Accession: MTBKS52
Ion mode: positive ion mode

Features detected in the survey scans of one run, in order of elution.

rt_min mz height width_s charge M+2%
11.38 130.971 2.5e1 7 - -
11.38 582.238 9.1e0 3 - -
11.38 139.027 6.1e0 4 - -
11.39 354.246 4.0e1 6 - -
11.39 617.196 1.4e1 6 - -
11.39 243.203 1.0e1 3 - -
11.41 154.984 1.1e1 4 - -
11.41 114.016 7.1e0 6 - -
11.42 523.248 4.5e1 4 - -
11.42 701.305 2.2e1 3 - -
11.42 157.038 7.4e0 6 - -
11.42 337.254 3.3e1 4 - -
11.43 469.209 1.9e1 5 - -
11.45 139.989 3.7e1 16 - -
11.45 111.523 3.1e1 42 - -
11.45 143.965 2.5e1 3 - -
11.45 488.200 1.0e1 4 - -
11.45 144.980 5.2e0 4 - -
11.46 577.186 5.4e0 6 - -
11.47 115.969 2.5e1 12 - -
11.47 113.017 1.6e1 6 - -
11.47 100.018 1.2e1 3 - -
11.48 528.198 7.1e0 3 - -
11.49 117.960 1.0e1 8 - -
11.49 534.161 9.8e0 3 - -
11.49 112.961 7.5e0 6 - -
11.50 158.000 1.1e1 7 - -
11.51 352.148 5.6e0 5 - -
11.52 165.985 1.2e1 5 - -
11.52 632.146 7.1e0 5 - -
11.53 100.515 3.1e1 4 - -
11.53 558.124 1.2e1 4 - -
11.53 114.018 8.1e0 3 - -
11.53 469.197 3.8e1 3 - -
11.53 333.225 3.6e1 5 - -
11.53 527.201 2.4e1 7 - -
11.54 104.111 5.1e0 5 - -
11.55 542.283 5.3e1 4 - -
11.55 529.218 3.4e1 5 - -
11.56 542.275 5.1e1 5 - -
11.56 452.200 3.7e1 4 - -
11.56 412.176 2.4e1 6 - -
11.57 141.960 5.1e1 9 - -
11.57 142.986 9.1e0 5 - -
11.58 101.074 6.7e0 6 - -
11.58 100.015 1.3e1 4 - -
11.59 141.988 2.2e1 5 - -
11.60 539.257 2.7e1 6 - -
11.61 635.150 2.0e1 5 - -
11.62 261.211 5.6e1 6 - -
11.62 130.966 2.1e1 8 - -
11.63 532.308 5.3e1 5 - -
11.63 128.954 2.7e1 26 - -
11.63 515.282 1.8e1 3 - -
11.63 617.199 1.1e1 4 - -
11.63 546.315 1.1e1 3 - -
11.63 101.508 5.1e0 6 - -
11.64 115.970 2.4e1 6 - -
11.64 137.965 8.0e0 4 - -
11.64 243.200 1.5e1 4 - -
11.64 145.931 7.1e0 7 - -
11.65 497.263 2.4e1 3 - -
11.65 602.219 8.7e0 4 - -
11.66 159.971 7.1e0 4 - -
11.69 101.012 5.1e0 5 - -
11.69 184.981 2.5e1 5 - -
11.69 102.094 5.1e0 3 - -
11.69 109.027 5.1e0 3 - -
11.70 159.966 1.2e1 10 - -
11.70 139.026 7.1e0 3 - -
11.74 619.236 4.3e1 4 - -
11.74 101.075 1.6e1 6 - -
11.74 165.986 9.7e0 5 - -
11.75 143.960 2.7e1 12 - -
11.75 113.017 1.9e1 18 - -
11.75 169.977 1.2e1 4 - -
11.75 313.888 6.1e0 4 - -
11.75 652.139 5.1e0 5 - -
11.75 182.961 1.2e1 4 - -
11.76 280.229 2.0e1 4 - -
11.76 114.973 8.1e0 5 - -
11.77 619.223 2.6e1 2 - -
11.77 130.970 1.9e1 5 - -
11.77 102.036 8.1e0 4 - -
11.78 140.996 2.2e1 9 - -
11.78 112.520 1.8e1 6 - -
11.79 1102.458 6.1e0 4 - -
11.79 545.327 5.1e0 2 - -
11.80 158.006 7.5e0 5 - -
11.80 115.969 2.4e1 5 - -
11.81 522.242 4.5e1 6 - -
11.81 115.965 2.0e1 6 - -
11.82 142.987 1.1e1 7 - -
11.82 137.967 7.1e0 3 - -
11.82 116.986 6.1e0 5 - -
11.84 101.077 1.1e1 4 - -
11.85 184.985 2.7e1 9 - -
11.85 128.951 2.6e1 4 - -
11.85 165.979 9.5e0 4 - -
11.85 112.965 7.1e0 4 - -
11.85 102.512 4.1e0 5 - -
11.86 139.989 4.6e1 18 - -
11.86 113.968 4.1e1 22 - -
11.86 138.985 8.1e0 4 - -
11.88 128.955 2.1e1 8 - -
11.88 137.966 6.1e0 3 - -
11.88 109.520 6.1e0 3 - -
11.89 115.970 3.3e1 4 - -
11.89 117.966 9.1e0 9 - -
11.91 140.992 2.5e1 6 - -
11.91 256.913 8.1e0 5 - -
11.92 112.517 1.9e1 5 - -
11.92 102.014 6.8e0 9 - -
11.93 165.988 1.3e1 5 - -
11.93 178.992 6.1e0 4 - -
11.93 139.019 6.1e0 9 - -
11.94 335.238 3.9e1 3 - -
11.94 143.959 2.3e1 5 - -
11.94 130.008 6.1e0 6 - -
11.97 433.202 2.6e1 7 - -
11.97 182.963 1.7e1 7 - -
11.97 101.012 7.1e0 7 - -
11.97 153.990 6.1e0 5 - -
11.98 507.240 1.0e1 3 - -
11.98 110.524 6.8e0 5 - -
11.99 112.522 1.6e1 7 - -
12.00 100.512 4.4e1 47 - -
12.03 113.021 1.6e1 11 - -
12.03 144.982 9.2e0 4 - -
12.04 158.960 4.0e1 3 - -
12.04 182.963 1.7e1 7 - -
12.04 113.512 6.1e0 4 - -
12.05 184.982 2.8e1 7 - -
12.06 112.520 2.2e1 13 - -
12.06 128.950 1.8e1 3 - -
12.06 489.123 6.9e0 3 - -
12.07 335.251 3.6e1 5 - -
12.07 165.987 1.3e1 5 - -
12.07 410.320 9.1e0 7 - -
12.08 380.315 1.9e1 5 - -
12.08 144.984 1.1e1 4 - -
12.09 143.959 3.6e1 2 - -
12.09 140.955 9.2e0 6 - -
12.10 101.512 8.1e0 4 - -
12.10 102.038 7.6e0 3 - -
12.10 256.910 7.1e0 5 - -
12.13 182.964 2.0e1 5 - -
12.13 433.210 1.5e1 4 - -
12.13 154.990 1.8e1 4 - -
12.13 102.514 5.1e0 4 - -
12.14 101.014 6.1e0 2 - -
12.16 327.227 6.1e0 7 - -
12.19 140.994 2.0e1 7 - -
12.19 128.950 1.8e1 5 - -
12.19 433.199 9.1e0 4 - -
12.19 203.103 6.1e0 2 - -
12.19 145.958 1.4e1 6 - -
12.19 102.032 6.1e0 4 - -
12.19 256.902 5.1e0 6 - -
12.21 165.988 2.0e1 15 - -
12.21 498.066 5.1e0 6 - -
12.22 142.993 1.0e1 9 - -
12.23 113.016 2.1e1 14 - -
12.24 110.021 3.0e1 51 - -
12.24 114.016 8.1e0 5 - -
12.24 138.975 7.1e0 5 - -
12.24 256.902 5.1e0 6 - -
12.25 158.005 1.4e1 6 - -
12.25 102.512 7.6e0 8 - -
12.26 163.992 7.1e0 8 - -
12.27 125.973 9.1e0 5 - -
12.28 141.985 3.3e1 7 - -
12.28 101.073 1.4e1 12 - -
12.29 101.077 1.2e1 6 - -
12.29 138.981 8.2e0 4 - -
12.30 113.967 3.3e1 8 - -
12.30 277.203 1.3e1 5 - -
12.30 335.243 1.2e1 4 - -
12.32 195.994 9.1e0 5 - -
12.33 178.986 1.5e1 2 - -
12.33 130.970 1.5e1 12 - -
12.33 163.984 8.1e0 4 - -
12.33 283.898 5.2e0 3 - -
12.34 186.947 1.2e1 8 - -
12.34 117.964 1.1e1 5 - -
12.34 354.910 5.1e0 6 - -
12.35 125.981 1.1e1 5 - -
12.35 154.993 9.3e0 4 - -
12.38 113.968 3.7e1 46 - -
12.38 115.971 2.8e1 5 - -
12.39 115.965 2.6e1 5 - -
12.39 110.019 2.0e1 7 - -
12.40 139.989 4.9e1 33 - -
12.40 142.983 1.3e1 3 - -
12.40 117.960 1.3e1 3 - -
12.40 103.960 5.1e0 5 - -
12.40 124.959 4.3e0 5 - -
12.41 184.983 4.1e1 28 - -
12.41 256.915 5.1e0 4 - -
12.42 154.994 8.4e0 4 - -
